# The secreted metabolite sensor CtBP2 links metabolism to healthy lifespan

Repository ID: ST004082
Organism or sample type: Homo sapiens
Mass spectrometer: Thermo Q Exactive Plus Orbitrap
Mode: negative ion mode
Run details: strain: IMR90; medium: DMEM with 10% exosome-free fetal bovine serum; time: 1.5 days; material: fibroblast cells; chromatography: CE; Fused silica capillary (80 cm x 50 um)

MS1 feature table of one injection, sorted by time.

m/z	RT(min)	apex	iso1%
573.966	6.90	1.5e4	-
76.970	6.90	1.3e4	-
597.123	6.90	1.2e4	22
855.010	6.90	1.1e4	-
247.093	6.90	8.9e3	-
416.616	6.90	7.5e3	39
260.088	6.90	6.9e3	-
88.040	6.90	5.9e3	-
237.113	6.90	5.3e3	-
780.189	6.90	4.6e3	-
292.923	6.91	3.6e4	-
175.072	6.91	7.7e3	-
390.900	6.91	7.6e3	-
695.099	6.91	6.5e3	-
671.942	6.91	6.2e3	-
316.080	6.92	1.2e5	11
146.082	6.92	2.1e4	6
414.057	6.92	2.1e4	-
535.190	6.92	1.7e4	25
685.096	6.92	1.3e4	-
783.073	6.92	1.0e4	-
279.081	6.92	4.8e3	-
199.170	6.93	1.7e5	13
437.214	6.93	3.4e4	19
587.119	6.93	3.0e4	15
697.983	6.93	1.3e4	-
281.099	6.93	8.3e3	-
525.186	6.93	6.2e3	-
218.098	6.93	5.9e3	-
259.191	6.93	5.7e3	-
839.126	6.93	5.2e3	-
489.142	6.94	3.9e4	19
426.035	6.94	8.5e3	-
992.180	6.94	6.9e3	-
894.203	6.95	1.0e4	30
306.022	6.95	8.4e3	-
79.017	6.95	6.4e3	-
811.110	6.95	4.8e3	-
128.035	6.96	5.4e3	-
858.103	6.96	5.3e3	-
796.226	6.96	1.6e4	30
503.033	6.96	1.0e4	29
696.030	6.96	5.3e3	-
307.076	6.97	3.9e4	-
913.667	6.97	2.1e4	41
328.058	6.97	1.9e4	19
760.627	6.97	1.2e4	84
272.089	6.98	2.0e5	11
920.244	6.98	1.9e5	43
682.014	6.98	8.2e4	12
815.690	6.98	7.9e4	62
152.534	6.98	7.8e4	15
1018.221	6.98	7.7e4	46
809.114	6.98	6.7e4	23
307.073	6.98	5.5e4	-
288.066	6.98	5.4e4	11
864.679	6.98	5.3e4	63
969.234	6.98	4.6e4	90
920.745	6.98	3.6e4	-
255.233	6.98	3.4e4	19
760.126	6.98	3.1e4	33
76.520	6.98	3.0e4	-
254.078	6.98	2.2e4	-
766.702	6.98	2.1e4	60
1018.722	6.98	1.6e4	62
711.638	6.98	1.3e4	-
635.142	6.98	1.3e4	23
79.017	6.98	1.2e4	-
210.088	6.98	1.2e4	-
914.169	6.98	1.1e4	77
962.657	6.98	1.0e4	63
128.035	6.98	8.5e3	-
228.099	6.98	8.0e3	-
160.007	6.98	7.8e3	-
227.103	6.98	7.6e3	-
405.050	6.98	7.2e3	-
643.171	6.98	6.7e3	-
102.252	6.98	6.7e3	-
321.087	6.98	5.3e3	-
907.224	6.98	5.2e3	-
504.026	6.98	5.1e3	-
71.907	6.98	5.0e3	-
809.615	6.99	6.8e3	39
233.078	6.99	5.1e3	-
502.030	7.00	8.8e4	-
907.091	7.00	1.4e4	36
568.192	7.00	6.6e3	-
733.118	7.00	6.6e3	-
1011.644	7.00	4.4e3	-
261.109	7.01	6.5e4	-
236.093	7.01	3.7e4	10
600.007	7.01	3.6e4	9
359.086	7.01	1.1e4	-
243.098	7.02	4.2e4	11
697.983	7.02	1.8e4	-
795.961	7.02	8.1e3	-
75.562	7.02	1.9e4	-
250.093	7.02	8.3e3	-
378.012	7.02	7.6e3	-
339.199	7.02	7.5e3	-
